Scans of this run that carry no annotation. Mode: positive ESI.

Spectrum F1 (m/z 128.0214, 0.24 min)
77.0081 = 2 / 82.0151 = 4 / 83.0171 = 4 / 84.0113 = 2 / 86.9951 = 52 / 88.9945 = 3 / 96.9893 = 10 / 100.0251 = 11 / 105.0057 = 100 / 106.0146 = 3 / 107.0060 = 4 / 110.0128 = 7 / 112.1106 = 3 / 116.0341 = 3 / 118.0370 = 12 / 119.0347 = 3 / 120.0328 = 2 / 122.0760 = 3 / 123.0164 = 52 / 123.9929 = 2 / 124.0184 = 4 / 128.0207 = 8

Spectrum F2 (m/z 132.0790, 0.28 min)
87.0573 = 14 / 87.0825 = 8 / 90.0575 = 95 / 91.0630 = 4 / 114.0691 = 8 / 115.0534 = 3 / 132.0793 = 100

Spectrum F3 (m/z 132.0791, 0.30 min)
86.0751 = 3 / 87.0578 = 13 / 87.0815 = 9 / 90.0576 = 94 / 114.0694 = 7 / 115.0527 = 4 / 132.0795 = 100

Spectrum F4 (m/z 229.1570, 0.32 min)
96.0835 = 11 / 98.0617 = 3 / 114.0578 = 8 / 114.0924 = 4 / 116.0715 = 6 / 124.0779 = 7 / 125.0808 = 2 / 142.0883 = 70 / 143.0939 = 5 / 144.0366 = 1 / 154.0969 = 1 / 170.0837 = 3 / 229.1569 = 100

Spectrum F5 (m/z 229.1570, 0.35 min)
85.0340 = 1 / 96.0840 = 8 / 98.0349 = 1 / 114.0581 = 11 / 114.0961 = 2 / 116.0716 = 3 / 124.0790 = 5 / 142.0882 = 47 / 143.0941 = 4 / 170.0856 = 1 / 184.0172 = 3 / 200.0282 = 1 / 229.1564 = 100

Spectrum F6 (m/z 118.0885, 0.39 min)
91.0532 = 7 / 100.1153 = 22 / 101.0212 = 6 / 103.0580 = 5 / 118.0872 = 100

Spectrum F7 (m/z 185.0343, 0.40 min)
81.0706 = 12 / 86.0989 = 45 / 93.0445 = 11 / 98.9884 = 29 / 102.0248 = 10 / 104.1105 = 11 / 104.9912 = 9 / 108.0141 = 9 / 118.0477 = 12 / 121.0342 = 8 / 125.0022 = 100 / 126.0898 = 11 / 138.9642 = 8 / 156.9785 = 5 / 166.0005 = 9 / 167.0001 = 7 / 174.9884 = 21

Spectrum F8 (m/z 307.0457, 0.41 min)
76.0238 = 74 / 84.0479 = 68 / 85.0483 = 14 / 95.0504 = 42 / 98.9859 = 14 / 102.0576 = 15 / 110.0715 = 14 / 116.0197 = 20 / 123.0559 = 36 / 126.0255 = 17 / 130.0464 = 19 / 136.0484 = 13 / 136.0774 = 14 / 147.9911 = 14 / 158.9245 = 24 / 162.0269 = 16 / 175.0011 = 44 / 179.0524 = 18 / 180.8993 = 17 / 183.0021 = 17 / 184.0752 = 17 / 185.9614 = 27 / 205.0297 = 17 / 216.0293 = 14 / 225.0062 = 15 / 263.9832 = 14 / 290.0793 = 18 / 307.0450 = 100

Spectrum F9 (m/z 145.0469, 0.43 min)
80.0511 = 4 / 82.0640 = 6 / 84.0471 = 100 / 84.0815 = 10 / 85.0267 = 3 / 86.9934 = 3 / 105.0066 = 3 / 128.0171 = 3 / 128.0358 = 4 / 129.0571 = 2 / 130.0536 = 14

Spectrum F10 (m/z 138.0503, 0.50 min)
82.0427 = 30 / 83.0466 = 3 / 92.0261 = 6 / 94.0418 = 34 / 110.0364 = 100 / 112.0497 = 3 / 119.0372 = 61 / 120.0215 = 3 / 120.0403 = 3 / 121.0662 = 3 / 128.0440 = 3 / 138.0500 = 15

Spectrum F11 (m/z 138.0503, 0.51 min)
79.0283 = 3 / 82.0427 = 16 / 83.0261 = 3 / 91.0564 = 2 / 92.0278 = 3 / 92.0579 = 3 / 94.0427 = 32 / 103.0579 = 2 / 110.0366 = 100 / 111.0408 = 10 / 112.0514 = 7 / 119.0371 = 77 / 120.0217 = 4 / 121.0674 = 2 / 128.0479 = 3 / 138.0482 = 19

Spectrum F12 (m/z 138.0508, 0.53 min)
79.0233 = 8 / 82.0432 = 23 / 92.0271 = 6 / 94.0423 = 37 / 95.0466 = 2 / 103.0611 = 2 / 110.0374 = 99 / 111.0376 = 8 / 119.0369 = 100 / 120.0412 = 4 / 128.0468 = 4 / 138.0508 = 28

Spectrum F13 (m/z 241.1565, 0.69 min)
84.0825 = 18 / 88.9967 = 7 / 93.0676 = 7 / 98.1048 = 15 / 100.1147 = 7 / 112.0157 = 8 / 113.0044 = 7 / 115.9717 = 8 / 120.0841 = 8 / 124.0169 = 4 / 128.1085 = 9 / 141.0690 = 7 / 143.0780 = 6 / 154.9414 = 9 / 157.0665 = 13 / 172.9553 = 10 / 179.0262 = 7 / 187.9262 = 10 / 197.1033 = 8 / 199.1026 = 6 / 230.0832 = 7 / 241.1585 = 100

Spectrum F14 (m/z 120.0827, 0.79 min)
75.1033 = 5 / 77.0388 = 4 / 80.9962 = 5 / 91.0559 = 26 / 92.0276 = 3 / 92.0510 = 3 / 93.0734 = 4 / 95.0513 = 13 / 96.0494 = 3 / 97.0100 = 5 / 98.9419 = 3 / 102.0478 = 2 / 103.0561 = 100 / 104.0611 = 9 / 105.0489 = 22 / 106.0450 = 4 / 115.8723 = 2 / 117.0583 = 3 / 120.0824 = 77

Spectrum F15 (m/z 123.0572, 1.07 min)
78.0365 = 6 / 79.0452 = 2 / 80.0518 = 83 / 93.0747 = 2 / 96.0450 = 11 / 106.0324 = 5 / 123.0571 = 100

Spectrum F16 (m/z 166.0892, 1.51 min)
78.9865 = 16 / 84.9622 = 9 / 85.0310 = 16 / 90.9479 = 16 / 95.0349 = 18 / 102.9740 = 10 / 103.0541 = 19 / 112.9651 = 15 / 119.9484 = 21 / 120.0814 = 100 / 120.9807 = 15 / 122.0906 = 5 / 124.0859 = 19 / 125.0957 = 17 / 131.0483 = 13 / 147.0106 = 20 / 153.9158 = 12

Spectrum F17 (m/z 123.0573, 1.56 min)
78.0368 = 8 / 79.0433 = 2 / 80.0521 = 83 / 81.0568 = 2 / 95.0613 = 3 / 96.0480 = 28 / 106.0304 = 6 / 123.0570 = 100

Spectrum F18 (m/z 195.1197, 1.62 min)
105.0487 = 25 / 107.0498 = 24 / 124.9793 = 11 / 135.0469 = 100 / 138.9993 = 5 / 151.1169 = 10 / 188.9225 = 10

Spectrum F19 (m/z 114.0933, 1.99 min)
79.0606 = 17 / 90.9537 = 14 / 91.0614 = 10 / 114.0964 = 100

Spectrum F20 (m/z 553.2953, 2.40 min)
82.0669 = 15 / 84.0461 = 77 / 84.0842 = 100 / 86.0619 = 43 / 86.0994 = 68 / 102.0590 = 22 / 110.0724 = 33 / 115.0899 = 16 / 116.0757 = 46 / 120.0817 = 26 / 125.0012 = 15 / 127.0902 = 37 / 129.0688 = 17 / 129.1047 = 47 / 143.0816 = 32 / 143.1201 = 18 / 155.0835 = 18 / 171.0787 = 13 / 173.0929 = 14 / 183.1488 = 16 / 184.0743 = 17 / 185.0985 = 14 / 209.0984 = 21 / 211.1486 = 27 / 213.1245 = 92 / 214.1284 = 21 / 286.1450 = 17 / 551.3188 = 15

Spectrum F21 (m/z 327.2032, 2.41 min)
86.0982 = 11 / 98.9895 = 18 / 103.0410 = 10 / 106.0520 = 26 / 118.0598 = 15 / 120.0799 = 10 / 126.0395 = 12 / 128.0581 = 16 / 129.1076 = 12 / 133.0915 = 9 / 134.0218 = 10 / 134.0496 = 100 / 135.0493 = 9 / 147.0785 = 20 / 149.0695 = 18 / 161.0932 = 10 / 172.0527 = 9 / 175.0759 = 12 / 176.0538 = 9 / 189.0604 = 10 / 191.0615 = 9 / 192.0560 = 10 / 199.0789 = 16 / 211.1088 = 10 / 214.1145 = 12 / 247.1248 = 35 / 248.1325 = 9 / 296.1450 = 9

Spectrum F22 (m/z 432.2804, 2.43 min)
84.0474 = 22 / 84.0838 = 94 / 85.0337 = 16 / 86.0632 = 14 / 86.0983 = 99 / 89.0620 = 50 / 104.1141 = 15 / 105.0687 = 14 / 110.0273 = 13 / 111.0765 = 15 / 120.0852 = 33 / 124.9944 = 20 / 125.0656 = 17 / 129.0752 = 15 / 129.1044 = 100 / 133.0911 = 29 / 134.0902 = 15 / 140.0015 = 16 / 176.1084 = 18 / 177.1156 = 22 / 184.0762 = 34 / 185.0003 = 14 / 195.1132 = 24 / 197.1163 = 13 / 213.1095 = 14 / 346.1648 = 14 / 415.2586 = 73 / 432.2827 = 39

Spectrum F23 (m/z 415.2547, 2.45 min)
76.0230 = 17 / 81.0741 = 18 / 82.0326 = 18 / 84.0468 = 67 / 84.0852 = 29 / 86.0995 = 84 / 87.1072 = 20 / 91.0573 = 31 / 98.9862 = 49 / 105.1124 = 17 / 114.0599 = 31 / 117.0726 = 26 / 125.0036 = 81 / 136.0812 = 18 / 143.1219 = 26 / 145.0632 = 16 / 151.0503 = 16 / 155.0870 = 16 / 156.0855 = 15 / 159.0910 = 16 / 181.0690 = 16 / 184.0751 = 100 / 185.0358 = 18 / 185.0820 = 29 / 287.1481 = 16 / 311.1457 = 28 / 412.1952 = 17 / 415.2523 = 19

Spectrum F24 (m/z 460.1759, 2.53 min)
76.0241 = 36 / 79.0570 = 8 / 84.0469 = 100 / 85.0416 = 57 / 86.0988 = 11 / 89.0618 = 9 / 91.0568 = 20 / 92.0189 = 12 / 93.0725 = 32 / 95.0503 = 15 / 95.0876 = 21 / 107.0883 = 17 / 113.0403 = 11 / 116.0184 = 16 / 130.0521 = 34 / 131.0471 = 31 / 139.0589 = 9 / 142.0332 = 12 / 145.0633 = 10 / 160.0104 = 9 / 162.0230 = 18 / 177.0357 = 92 / 179.0496 = 18 / 185.0400 = 17 / 212.1122 = 7 / 230.1219 = 16 / 231.0437 = 18 / 460.1749 = 10

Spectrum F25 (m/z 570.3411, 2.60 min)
81.0729 = 2 / 84.0466 = 2 / 86.0986 = 54 / 87.1009 = 4 / 93.0719 = 3 / 98.9894 = 3 / 104.1083 = 45 / 105.1128 = 3 / 107.0880 = 2 / 115.0760 = 2 / 125.0017 = 40 / 143.0136 = 4 / 184.0757 = 100 / 185.0778 = 7 / 258.1138 = 3 / 412.2109 = 4 / 534.3283 = 2 / 552.3345 = 6 / 570.3477 = 11

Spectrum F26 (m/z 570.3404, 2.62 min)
79.0558 = 4 / 81.0700 = 3 / 85.0866 = 2 / 86.0981 = 43 / 91.0519 = 3 / 93.0710 = 3 / 98.9874 = 5 / 104.1089 = 23 / 125.0018 = 22 / 131.0503 = 2 / 184.0750 = 100 / 185.0807 = 3 / 258.1103 = 4 / 412.2146 = 3 / 452.2474 = 6 / 534.3189 = 5 / 552.3305 = 6 / 568.3214 = 2 / 570.3353 = 15

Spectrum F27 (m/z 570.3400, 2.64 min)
76.0225 = 2 / 81.0717 = 2 / 84.0459 = 5 / 86.0987 = 32 / 87.1008 = 4 / 104.1083 = 16 / 107.0878 = 3 / 117.0727 = 2 / 119.0901 = 3 / 125.0014 = 20 / 143.0137 = 3 / 157.1033 = 3 / 166.1344 = 3 / 183.9813 = 2 / 184.0756 = 100 / 185.0773 = 6 / 185.0977 = 3 / 412.2035 = 2 / 452.2346 = 3 / 454.2532 = 2 / 534.3215 = 4 / 552.3399 = 5 / 568.3327 = 5 / 570.3439 = 9

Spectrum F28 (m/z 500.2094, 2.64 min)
76.0235 = 24 / 79.0568 = 41 / 80.0533 = 19 / 81.0718 = 19 / 83.0630 = 25 / 84.0467 = 100 / 85.0424 = 97 / 87.0470 = 29 / 91.0562 = 55 / 92.0186 = 41 / 105.0718 = 34 / 112.0277 = 15 / 113.0335 = 19 / 119.0882 = 20 / 130.0513 = 74 / 131.0484 = 15 / 133.1032 = 22 / 147.1167 = 32 / 177.0338 = 86 / 178.0353 = 17 / 179.0475 = 36 / 180.0552 = 19 / 185.0403 = 20 / 231.0433 = 33 / 268.1407 = 33 / 288.0618 = 19 / 306.0798 = 17 / 500.2036 = 28

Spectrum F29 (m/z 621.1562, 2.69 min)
79.0568 = 3 / 86.0984 = 27 / 92.0517 = 55 / 93.0547 = 3 / 104.1082 = 11 / 108.0467 = 45 / 110.0624 = 6 / 125.0011 = 12 / 127.0525 = 5 / 141.0553 = 4 / 154.0627 = 10 / 155.0655 = 3 / 156.0142 = 30 / 156.0793 = 84 / 157.0143 = 4 / 157.0801 = 8 / 173.0590 = 6 / 184.0749 = 38 / 218.0224 = 7 / 230.0803 = 4 / 245.1078 = 12 / 246.1093 = 3 / 311.0831 = 100 / 312.0834 = 20 / 313.0772 = 3 / 600.3333 = 4 / 618.3295 = 5 / 619.3322 = 3

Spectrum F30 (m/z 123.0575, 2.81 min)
78.0354 = 7 / 80.0510 = 48 / 96.0467 = 13 / 105.0446 = 6 / 123.0574 = 100

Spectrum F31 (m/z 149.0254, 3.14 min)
79.0594 = 9 / 84.0464 = 15 / 93.0390 = 23 / 111.0463 = 12 / 120.8518 = 6 / 121.0360 = 88 / 122.8388 = 4 / 146.9979 = 6 / 149.0261 = 100

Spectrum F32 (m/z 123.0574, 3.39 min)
78.0356 = 5 / 79.0398 = 4 / 80.0515 = 57 / 81.0555 = 3 / 95.0622 = 2 / 96.0451 = 15 / 96.8734 = 1 / 106.0293 = 2 / 107.0346 = 2 / 123.0574 = 100

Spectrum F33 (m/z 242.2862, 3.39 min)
79.0577 = 7 / 81.0379 = 7 / 85.1043 = 4 / 95.0183 = 4 / 109.1024 = 7 / 115.0553 = 11 / 124.1235 = 5 / 127.0704 = 7 / 154.0670 = 5 / 168.0957 = 7 / 169.1140 = 5 / 189.1544 = 5 / 197.1019 = 5 / 198.1308 = 6 / 242.2876 = 100

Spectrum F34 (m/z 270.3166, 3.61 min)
79.0564 = 60 / 86.1094 = 71 / 131.0873 = 100 / 132.9908 = 40 / 144.9971 = 56 / 154.0777 = 73 / 154.9187 = 69 / 156.0712 = 91 / 156.9779 = 67 / 158.1932 = 45 / 163.1512 = 49 / 173.0144 = 55 / 174.1403 = 42 / 174.9875 = 73 / 197.9392 = 42 / 211.0846 = 49 / 268.2629 = 22

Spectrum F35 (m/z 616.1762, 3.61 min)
104.1095 = 4 / 184.0760 = 10 / 317.2130 = 3 / 468.0996 = 3 / 482.1251 = 3 / 483.1272 = 5 / 484.1393 = 6 / 485.1474 = 3 / 496.1466 = 6 / 497.1450 = 31 / 498.1491 = 100 / 499.1527 = 30 / 500.1617 = 5 / 555.1757 = 4 / 556.1688 = 2 / 557.1647 = 65 / 558.1657 = 27 / 559.1664 = 5 / 614.1913 = 5 / 616.1785 = 60

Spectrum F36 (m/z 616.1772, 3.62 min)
125.0023 = 3 / 184.0744 = 4 / 317.2116 = 3 / 468.1041 = 3 / 469.1090 = 2 / 483.1286 = 10 / 484.1274 = 5 / 485.1430 = 2 / 495.1542 = 4 / 496.1543 = 12 / 497.1442 = 36 / 498.1512 = 100 / 499.1563 = 35 / 500.1566 = 5 / 555.1740 = 5 / 556.1716 = 5 / 557.1646 = 71 / 558.1705 = 22 / 559.1613 = 5 / 614.1811 = 4 / 616.1765 = 62

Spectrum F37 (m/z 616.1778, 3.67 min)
82.0688 = 2 / 86.1002 = 3 / 125.0040 = 3 / 184.0770 = 4 / 469.1160 = 3 / 471.1300 = 3 / 481.1429 = 4 / 482.1270 = 5 / 483.1288 = 8 / 484.1340 = 4 / 485.1365 = 2 / 495.1693 = 3 / 497.1458 = 37 / 498.1520 = 100 / 499.1551 = 29 / 500.1605 = 4 / 555.1734 = 7 / 557.1667 = 69 / 558.1686 = 24 / 559.1754 = 3 / 614.1768 = 5 / 616.1774 = 59

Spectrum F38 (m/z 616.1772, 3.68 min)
86.0974 = 4 / 184.0723 = 5 / 468.1005 = 2 / 470.1190 = 3 / 482.1196 = 3 / 483.1315 = 12 / 484.1253 = 8 / 495.1521 = 2 / 496.1548 = 5 / 497.1453 = 36 / 498.1509 = 100 / 499.1555 = 26 / 500.1573 = 4 / 528.1274 = 3 / 555.1686 = 6 / 557.1655 = 69 / 558.1659 = 29 / 559.1802 = 3 / 614.1895 = 3 / 616.1779 = 71

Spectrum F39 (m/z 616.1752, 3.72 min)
86.0984 = 3 / 125.0018 = 9 / 184.0708 = 4 / 318.2183 = 2 / 468.1040 = 4 / 483.1274 = 15 / 484.1257 = 7 / 485.1555 = 3 / 495.1584 = 3 / 496.1538 = 11 / 497.1406 = 35 / 498.1499 = 100 / 499.1524 = 35 / 500.1579 = 7 / 512.1594 = 2 / 555.1679 = 7 / 557.0493 = 2 / 557.1637 = 60 / 558.1649 = 24 / 559.1752 = 4 / 560.1774 = 2 / 614.1893 = 4 / 616.1746 = 62

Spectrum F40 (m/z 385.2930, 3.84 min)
91.0506 = 11 / 93.0711 = 17 / 97.0641 = 9 / 104.1089 = 13 / 105.0752 = 11 / 109.0657 = 21 / 114.0949 = 16 / 119.0869 = 14 / 121.0744 = 15 / 129.0538 = 12 / 131.0508 = 13 / 135.0857 = 9 / 136.9287 = 13 / 141.0648 = 10 / 143.0049 = 14 / 159.1106 = 11 / 167.0573 = 18 / 171.0131 = 13 / 171.1143 = 12 / 184.9358 = 14 / 190.9700 = 10 / 197.1279 = 12 / 217.9824 = 11 / 225.0424 = 10 / 245.0281 = 13 / 267.2088 = 13 / 311.2181 = 11 / 385.2903 = 100

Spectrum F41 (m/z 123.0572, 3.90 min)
78.0375 = 7 / 79.0448 = 2 / 80.0516 = 74 / 81.0527 = 7 / 95.0622 = 2 / 96.0443 = 14 / 96.1100 = 2 / 105.0776 = 3 / 106.0267 = 4 / 107.0571 = 2 / 123.0575 = 100

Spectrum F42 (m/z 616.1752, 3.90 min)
86.1003 = 5 / 89.0626 = 13 / 90.0639 = 3 / 133.0872 = 16 / 177.1154 = 6 / 184.0748 = 7 / 415.2531 = 6 / 468.1153 = 3 / 469.1117 = 3 / 470.1203 = 3 / 482.1183 = 5 / 483.1264 = 12 / 484.1352 = 3 / 495.1474 = 4 / 496.1540 = 9 / 497.1434 = 42 / 498.1499 = 100 / 499.1527 = 29 / 500.1583 = 5 / 512.1330 = 3 / 542.1459 = 4 / 555.1703 = 7 / 557.1620 = 69 / 558.1665 = 31 / 559.1683 = 3 / 614.1859 = 5 / 614.4855 = 8 / 616.1775 = 71

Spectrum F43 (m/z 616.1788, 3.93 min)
86.0989 = 2 / 89.0616 = 5 / 125.0010 = 2 / 133.0862 = 6 / 184.0749 = 2 / 468.1029 = 4 / 469.1176 = 4 / 470.1138 = 2 / 481.1237 = 3 / 483.1295 = 16 / 484.1340 = 9 / 485.1361 = 3 / 495.1529 = 6 / 496.1540 = 10 / 497.1422 = 31 / 498.1526 = 100 / 499.1545 = 27 / 500.1590 = 6 / 501.1613 = 2 / 527.1481 = 2 / 555.1675 = 4 / 556.1687 = 2 / 557.1643 = 77 / 558.1692 = 28 / 559.1754 = 6 / 614.1829 = 4 / 614.4814 = 2 / 616.1779 = 63

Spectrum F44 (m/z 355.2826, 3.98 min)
77.0122 = 6 / 85.0655 = 7 / 115.9691 = 10 / 116.9748 = 7 / 147.0025 = 12 / 177.1332 = 8 / 183.1145 = 6 / 194.9485 = 5 / 230.1332 = 10 / 233.1562 = 7 / 233.9093 = 8 / 235.1208 = 5 / 248.2426 = 4 / 275.1047 = 7 / 286.3539 = 9 / 313.0981 = 7 / 353.1165 = 2 / 355.2878 = 100

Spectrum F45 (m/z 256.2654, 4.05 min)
88.0782 = 100 / 97.0714 = 34 / 107.0897 = 32 / 114.0912 = 32 / 121.1051 = 37 / 132.0686 = 42 / 148.9755 = 43 / 150.1270 = 37 / 217.8758 = 43

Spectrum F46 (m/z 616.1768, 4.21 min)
79.0568 = 3 / 184.0750 = 4 / 215.1498 = 2 / 468.1037 = 2 / 469.1060 = 2 / 470.1124 = 2 / 471.1247 = 2 / 477.3616 = 2 / 482.1264 = 3 / 483.1292 = 18 / 484.1299 = 7 / 485.1376 = 2 / 496.1524 = 10 / 497.1432 = 63 / 498.0820 = 2 / 498.1489 = 100 / 499.1511 = 35 / 500.1569 = 5 / 501.1642 = 2 / 555.1722 = 6 / 557.1655 = 47 / 558.1627 = 25 / 559.1718 = 5 / 614.1772 = 2 / 616.1788 = 47

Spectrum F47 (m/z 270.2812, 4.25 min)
114.9708 = 8 / 117.0744 = 10 / 120.0816 = 7 / 130.9992 = 7 / 137.0514 = 7 / 155.0707 = 13 / 171.0234 = 9 / 183.1173 = 9 / 199.0294 = 8 / 203.1260 = 10 / 226.2546 = 9 / 227.2602 = 8 / 270.2831 = 100

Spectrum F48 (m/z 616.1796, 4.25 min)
420.8931 = 2 / 482.0701 = 2 / 483.1303 = 10 / 484.1311 = 4 / 485.1302 = 3 / 495.1564 = 2 / 496.1574 = 5 / 497.0740 = 2 / 497.1459 = 47 / 498.1517 = 100 / 499.1549 = 17 / 500.1452 = 3 / 555.1694 = 3 / 556.1763 = 2 / 557.1656 = 80 / 558.1676 = 26 / 559.1866 = 3 / 612.4396 = 3 / 612.9160 = 7 / 613.4187 = 3 / 614.1783 = 5 / 616.1807 = 49

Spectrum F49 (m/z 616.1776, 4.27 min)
87.0463 = 4 / 123.0583 = 3 / 184.0771 = 6 / 264.2753 = 3 / 469.1086 = 3 / 471.1205 = 5 / 473.2294 = 3 / 481.1299 = 4 / 483.1245 = 15 / 484.1310 = 7 / 485.1437 = 4 / 495.1287 = 3 / 496.1626 = 8 / 497.1447 = 34 / 498.1524 = 100 / 499.1527 = 25 / 500.1597 = 8 / 511.1695 = 4 / 555.1714 = 3 / 557.1636 = 79 / 558.1686 = 30 / 559.1707 = 6 / 612.4114 = 9 / 612.9203 = 8 / 613.4225 = 8 / 614.1528 = 3 / 614.1875 = 5 / 616.1751 = 66

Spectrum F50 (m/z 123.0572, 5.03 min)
78.0380 = 9 / 79.0574 = 2 / 80.0515 = 97 / 84.0535 = 3 / 96.0484 = 15 / 98.9556 = 3 / 105.0470 = 7 / 106.0310 = 2 / 107.0751 = 2 / 123.0571 = 100

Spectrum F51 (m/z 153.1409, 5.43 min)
80.0598 = 14 / 96.0791 = 10 / 98.0863 = 8 / 123.0792 = 11 / 135.0912 = 8 / 137.0836 = 10 / 153.1407 = 100

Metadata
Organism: Mus musculus
Instrument: maXis
Health: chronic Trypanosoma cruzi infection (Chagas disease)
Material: heart tissue
Dataset: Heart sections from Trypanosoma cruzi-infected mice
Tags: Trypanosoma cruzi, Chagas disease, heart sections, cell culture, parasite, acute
